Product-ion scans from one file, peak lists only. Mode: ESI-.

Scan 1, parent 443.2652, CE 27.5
59.0125 100
91.0389 4
197.1180 9
291.1966 5
309.2078 15

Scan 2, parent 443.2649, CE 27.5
59.0125 100
291.1961 5
309.2073 7

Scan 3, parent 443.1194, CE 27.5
59.0125 20
71.0126 25
72.9919 7
75.0075 14
85.0282 25
87.0074 10
89.0233 8
95.0126 5
99.0076 13
113.0234 33
134.0364 40
160.0160 7
175.0394 10
193.0502 25
249.0617 11
267.0719 100
268.0750 5
443.1195 34

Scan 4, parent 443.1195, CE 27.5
59.0125 22
71.0126 29
72.9917 6
75.0075 22
85.0282 27
87.0075 13
89.0232 11
95.0127 7
99.0076 16
103.0028 4
113.0233 43
117.0182 5
117.0335 6
134.0363 76
149.0598 8
160.0162 8
175.0394 12
193.0500 48
249.0613 36
267.0717 100
268.0758 4
443.1196 52

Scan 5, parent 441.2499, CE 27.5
59.0126 100

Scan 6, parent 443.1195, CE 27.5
59.0125 21
71.0126 25
72.9918 6
75.0075 21
85.0283 29
87.0075 9
89.0232 8
95.0128 6
99.0076 14
113.0234 46
117.0336 7
134.0364 77
149.0598 10
160.0161 6
175.0387 10
193.0500 55
249.0613 37
267.0716 100
268.0750 5
425.1096 5
443.1195 60

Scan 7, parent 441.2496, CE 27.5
59.0126 100
289.1815 5
295.2279 5

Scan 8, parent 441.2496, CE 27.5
59.0125 100

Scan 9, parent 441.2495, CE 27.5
59.0125 100

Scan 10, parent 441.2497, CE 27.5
59.0126 100
71.0126 5

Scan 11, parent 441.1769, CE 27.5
59.0125 100
71.0126 68
72.9917 6
83.0126 5
85.0283 14
87.0074 5
89.0232 67
101.0233 44
109.0286 13
113.0235 28
119.0339 33
125.0235 19
133.0649 16
139.0756 17
161.0449 10
169.0135 27
179.0553 5
289.0715 13
330.1321 32
331.1388 13
397.1867 6
441.1764 61

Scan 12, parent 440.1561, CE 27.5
59.0125 13
128.0345 9
134.0364 95
149.0600 82
150.0627 4
160.0155 5
175.0391 8
233.0662 5
278.1034 100
279.1056 8
440.1582 5

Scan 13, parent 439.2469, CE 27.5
59.0126 100
71.0127 15
75.0076 16
78.9579 11
85.0285 11
87.0075 5
89.0231 5
98.1063 4
99.0077 6
101.0230 5
109.1321 5
113.0234 12
146.1373 4
152.9951 14
217.1591 13
220.9789 5
307.2686 4

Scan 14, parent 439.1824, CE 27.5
55.0175 2
57.0333 4
59.0125 15
71.0126 22
72.9918 4
73.0282 4
75.0075 25
83.0124 3
85.0283 28
87.0076 8
89.0232 3
95.0125 3
99.0076 10
101.0233 7
113.0234 28
115.0026 3
117.0183 2
161.0446 1
175.0247 3
233.0660 2
263.1500 3
439.1819 100

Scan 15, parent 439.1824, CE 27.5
55.0176 3
57.0333 7
59.0125 20
71.0126 27
72.9919 6
73.0282 5
75.0075 38
83.0127 4
85.0283 42
87.0075 11
89.0232 3
95.0127 4
99.0076 12
101.0232 9
113.0233 37
115.0024 3
173.0446 5
175.0241 4
206.0448 2
233.0661 4
263.1501 4
439.1819 100

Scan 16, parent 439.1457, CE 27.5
57.0332 4
59.0126 17
71.0126 26
72.9918 6
73.0284 3
75.0075 30
78.9578 9
83.0125 3
85.0283 31
87.0075 10
89.0231 4
95.0126 4
96.9590 4
96.9685 16
99.0075 9
101.0234 10
113.0235 32
115.0023 3
161.0446 4
175.0240 5
233.0667 3
439.1460 100

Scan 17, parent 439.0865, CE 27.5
78.9578 58
96.9685 100

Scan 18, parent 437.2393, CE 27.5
59.0125 73
71.0125 12
73.0283 7
85.0283 9
99.0076 3
101.0232 15
113.0231 6
377.2180 7
419.2278 6
437.2393 100

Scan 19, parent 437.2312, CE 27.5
59.0126 100
60.0094 9
61.9869 9
71.0126 23
72.9918 11
73.0283 15
75.0073 13
78.9577 13
83.0125 16
85.0282 24
89.0236 14
96.9589 26
101.0233 29
119.0493 20
145.0608 13
152.9954 11
193.0133 17
201.1128 35
209.1178 26
232.9360 10
253.0939 11
284.0334 15

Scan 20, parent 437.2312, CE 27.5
59.0126 100
60.0094 9
61.9869 9
71.0126 23
72.9918 11
73.0283 15
75.0073 13
78.9577 13
83.0125 16
85.0282 24
89.0236 14
96.9589 26
101.0233 29
119.0493 20
145.0608 13
152.9954 11
193.0133 17
201.1128 35
209.1178 26
232.9360 10
253.0939 11
284.0334 15

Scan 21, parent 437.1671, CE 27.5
55.0174 2
57.0331 3
59.0125 13
71.0126 23
72.9918 4
73.0283 4
75.0075 26
83.0126 3
85.0283 26
87.0077 5
89.0232 2
95.0126 3
99.0078 8
101.0233 7
113.0234 27
115.0025 2
119.0492 8
135.0442 6
161.0454 2
175.0237 4
261.1340 3
437.1661 100

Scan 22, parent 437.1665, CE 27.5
55.0176 2
57.0333 4
59.0125 10
71.0126 21
72.9919 5
73.0282 4
75.0075 27
83.0127 3
85.0283 32
87.0075 8
89.0231 2
95.0127 3
99.0076 10
101.0233 8
113.0234 30
115.0027 2
117.0182 2
119.0493 2
135.0444 2
175.0240 3
261.1347 3
437.1663 100

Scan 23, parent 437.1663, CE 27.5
55.0175 2
57.0331 4
59.0125 21
71.0126 21
72.9919 5
73.0282 2
75.0075 28
83.0127 2
85.0283 25
87.0076 9
89.0232 9
95.0127 4
99.0076 11
101.0232 6
113.0234 29
115.0026 2
117.0180 2
119.0340 2
129.0177 1
173.0444 3
175.0241 4
437.1663 100

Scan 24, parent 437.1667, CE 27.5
57.0332 7
59.0125 24
71.0126 33
72.9918 4
73.0282 5
75.0075 37
83.0126 5
85.0283 36
87.0076 11
89.0232 5
95.0126 4
99.0076 10
101.0232 10
113.0233 35
119.0489 5
134.0363 4
173.0443 5
175.0238 4
175.0392 3
201.1127 17
206.0453 4
437.1662 100

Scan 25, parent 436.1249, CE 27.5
59.0125 76
72.9919 18
85.0283 13
93.0333 23
107.0492 18
113.0234 10
119.0493 14
121.0285 14
125.0234 14
134.0364 18
135.0443 29
137.0239 12
147.0441 23
149.0599 25
158.0605 15
168.0057 14
173.0448 50
175.0392 20
202.0503 38
206.0452 17
220.0610 100
233.0664 40

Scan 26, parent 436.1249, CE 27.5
59.0125 100
72.9919 27
93.0335 23
98.0235 13
107.0492 18
119.0492 29
121.0284 26
134.0364 32
135.0442 14
147.0442 27
149.0600 61
158.0602 15
160.0159 15
163.0393 17
173.0448 46
175.0393 39
202.0504 38
206.0452 26
220.0612 93
233.0663 46
356.1132 17
376.1039 15

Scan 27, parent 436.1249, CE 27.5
59.0125 92
72.9918 26
93.0334 42
107.0492 17
119.0492 27
121.0284 16
134.0365 34
135.0444 19
137.0236 31
147.0443 27
149.0600 40
155.0340 15
160.0157 17
163.0393 17
173.0448 87
175.0393 31
201.1132 16
202.0503 43
206.0454 28
220.0611 100
233.0665 58
356.1143 18

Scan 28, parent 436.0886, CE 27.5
59.0125 9
69.0334 5
79.9562 6
119.0493 9
122.0237 15
123.0077 10
124.0157 27
125.0235 62
134.0364 12
137.0235 6
149.0598 9
149.9950 41
160.0158 7
163.0389 6
168.0057 67
169.0131 7
175.0393 10
201.1126 8
206.0451 8
220.0617 5
313.0563 7
436.0877 100

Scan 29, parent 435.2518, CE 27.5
78.9578 55
96.9683 7
152.9950 100
435.2510 5

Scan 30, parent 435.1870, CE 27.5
59.0125 19
71.0125 17
72.9919 6
75.0074 19
85.0282 19
87.0075 7
89.0232 4
95.0125 6
99.0076 9
113.0232 20
113.0960 6
185.1176 100
186.1216 5
249.0612 24
435.1866 96

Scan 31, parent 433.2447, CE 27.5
57.0333 4
59.0126 100
71.0126 16
85.0283 5
89.0232 9
101.0233 9
109.0284 4
113.0233 8
125.0235 31
151.0026 8
167.0343 12
178.9975 4
197.1177 5
243.0302 7
255.0297 16
265.1083 7
271.0249 35
272.0291 4
300.0274 53
301.0350 45
302.0376 5
391.2338 7

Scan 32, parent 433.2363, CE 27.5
78.9578 50
96.9685 6
152.9950 100
171.0057 4
433.2366 5

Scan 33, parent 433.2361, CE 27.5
78.9578 68
96.9685 6
152.9950 100
433.2362 8

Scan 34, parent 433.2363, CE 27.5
78.9578 51
96.9685 6
152.9950 100
171.0057 4
433.2362 5

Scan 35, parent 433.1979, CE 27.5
59.0125 7
80.0492 7
94.0651 9
120.0446 8
122.0602 33
124.0758 40
136.0396 12
148.0396 72
150.0553 20
166.0502 19
168.0659 14
255.0302 9
271.0250 23
273.1248 46
291.1354 52
300.0278 29
301.0349 26
317.1142 12
335.1252 100
336.1282 7
389.2066 8
433.1974 12

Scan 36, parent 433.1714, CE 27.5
57.0332 27
59.0125 73
68.9967 7
69.0333 38
71.0125 66
71.0488 9
72.9917 17
73.0283 7
75.0075 70
85.0282 74
87.0075 22
89.0231 19
95.0127 19
99.0076 35
113.0234 61
115.0024 7
117.0183 8
139.1122 34
183.1019 41
249.0614 50
267.0726 16
433.1712 100

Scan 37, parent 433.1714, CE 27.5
57.0332 8
59.0125 45
69.0333 10
71.0126 38
72.9918 8
75.0075 21
85.0283 33
87.0075 10
89.0232 16
93.0335 5
95.0127 9
99.0077 14
101.0233 4
113.0234 41
117.0187 5
139.1120 12
145.0290 8
183.1019 25
249.0611 15
267.0719 23
315.1444 9
433.1708 100

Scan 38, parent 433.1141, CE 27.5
59.0125 23
71.0126 17
83.0126 6
85.0283 7
89.0233 9
93.0334 6
101.0232 5
107.0129 6
119.0492 35
121.0284 7
125.0235 14
149.0237 5
151.0027 13
163.0028 6
165.0186 9
193.0137 24
271.0613 11
313.0719 100
314.0760 9
315.1452 9
343.0824 28
433.1142 14

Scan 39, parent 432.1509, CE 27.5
71.0125 4
89.0232 5
123.0316 10
138.0551 100
432.1505 6

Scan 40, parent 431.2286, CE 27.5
59.0125 100
71.0126 7
227.0345 9
241.0145 4
255.0300 12
284.0325 10
285.0404 14

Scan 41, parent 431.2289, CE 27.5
59.0125 100
71.0126 5
227.0346 10
255.0298 11
284.0329 9
285.0402 14

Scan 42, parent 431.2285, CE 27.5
59.0125 5
97.0647 12
123.0805 7
125.0962 100
187.0968 89
241.0141 8
261.1342 23
270.0168 5
298.0125 4
299.0196 5
431.2282 49

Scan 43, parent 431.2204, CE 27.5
78.9578 65
96.9684 6
152.9949 100
171.0056 5

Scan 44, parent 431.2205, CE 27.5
78.9578 73
96.9684 5
152.9949 100
431.2202 7

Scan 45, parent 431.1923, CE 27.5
59.0126 50
71.0126 20
89.0232 21
99.0440 31
101.0233 10
113.0235 9
119.0342 7
189.1276 5
207.1386 30
227.0347 42
251.1288 100
252.1324 9
255.0299 54
256.0348 9
284.0328 49
285.0399 27
431.1876 20

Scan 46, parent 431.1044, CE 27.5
59.0124 4
60.9918 14
88.9868 100
89.0233 9

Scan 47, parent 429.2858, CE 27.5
59.0125 100
424.2546 4

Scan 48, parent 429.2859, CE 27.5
59.0126 100

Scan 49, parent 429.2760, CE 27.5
59.0125 100
60.0159 15
61.0168 11
96.9590 27
293.2123 5
294.2165 5
295.2183 7

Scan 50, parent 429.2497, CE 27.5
59.0125 71
71.0126 19
75.0075 21
166.8852 18
279.8744 18
284.0403 15
300.0302 18
311.2233 100
313.0334 17

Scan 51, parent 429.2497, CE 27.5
59.0125 71
71.0126 19
75.0075 21
166.8852 18
279.8744 18
284.0403 15
300.0302 18
311.2233 100
313.0334 17

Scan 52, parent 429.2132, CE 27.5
59.0126 100
71.0126 14
89.0232 20
101.0233 8
113.0234 6
119.0338 7
249.1132 7

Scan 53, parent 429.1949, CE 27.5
99.9246 6
115.9196 100
116.9197 5
116.9275 7

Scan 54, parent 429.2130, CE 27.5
59.0125 100
71.0126 26
73.0282 17
83.0127 7
85.0283 7
89.0232 9
101.0233 19
113.0234 11
161.0447 5
369.1925 7
387.2024 17

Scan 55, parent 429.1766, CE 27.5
58.0046 4
59.0125 100
71.0126 48
72.9918 4
85.0283 9
89.0232 42
99.0439 8
101.0233 24
113.0233 17
119.0340 19
161.1327 34
205.1229 50
249.1130 91
250.1158 8
429.1767 28

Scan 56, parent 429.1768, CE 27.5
58.0047 5
59.0125 100
71.0126 58
85.0283 13
89.0232 61
99.0440 7
101.0232 32
113.0234 20
119.0340 28
161.1328 26
179.0558 7
187.1116 7
205.1228 92
206.1263 6
249.1130 82
250.1165 5
429.1736 15

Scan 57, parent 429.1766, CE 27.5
59.0125 100
70.0620 9
71.0126 57
85.0283 10
89.0232 73
99.0439 9
101.0233 35
113.0234 25
119.0339 32
149.0448 5
161.1328 35
179.0552 9
187.1123 5
205.1229 78
206.1265 5
249.1131 94
250.1165 9
429.1770 16

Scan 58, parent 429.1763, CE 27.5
59.0125 51
71.0126 38
72.9919 11
73.0283 5
75.0075 40
85.0283 38
87.0076 17
89.0233 11
95.0126 8
99.0077 21
101.0233 5
103.0027 6
113.0234 49
117.0184 7
161.0237 7
175.0240 6
179.1070 92
231.0497 10
249.0613 72
267.0728 11
411.1734 5
429.1759 100

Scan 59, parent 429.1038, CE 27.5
59.0125 76
71.0125 31
73.0282 11
75.0075 11
85.0283 22
87.0075 9
89.0232 8
93.0335 13
99.0077 8
101.0233 11
113.0234 29
123.0443 8
133.0284 10
135.0444 19
151.0391 12
161.0236 18
163.1119 17
173.0451 11
179.0345 11
249.0609 11
267.0720 100
429.1038 31

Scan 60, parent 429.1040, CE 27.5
59.0126 100
71.0125 8
72.9918 8
85.0285 5
93.0334 28
109.0285 8
111.0439 6
113.0230 6
121.0285 9
123.0441 21
133.0287 10
135.0441 6
137.0236 8
149.0234 6
151.0392 16
155.0337 6
173.0448 36
177.0186 10
195.0285 8
233.0664 31
267.0727 13
429.1010 7

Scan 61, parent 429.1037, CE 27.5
59.0126 100
71.0126 5
72.9919 10
93.0334 25
111.0441 5
121.0286 11
123.0442 15
133.0283 6
137.0236 6
151.0393 12
155.0344 5
173.0449 35
177.0193 5
195.0298 6
233.0666 29

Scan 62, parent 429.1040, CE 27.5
59.0125 100
67.0175 5
71.0126 8
72.9919 9
85.0283 4
87.0076 5
93.0334 36
108.0205 6
109.0284 7
111.0440 4
113.0231 5
121.0285 9
123.0442 19
133.0285 9
137.0235 17
149.0233 5
151.0392 19
155.0338 8
173.0448 79
177.0183 5
195.0288 11
233.0663 44

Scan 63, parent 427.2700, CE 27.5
59.0125 100
293.2130 7

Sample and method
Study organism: Albizia julibrissin
Instrument: Q Exactive
Project: Reference metabolome of Albizia julibrissin, several tissues, redundant spectra removed
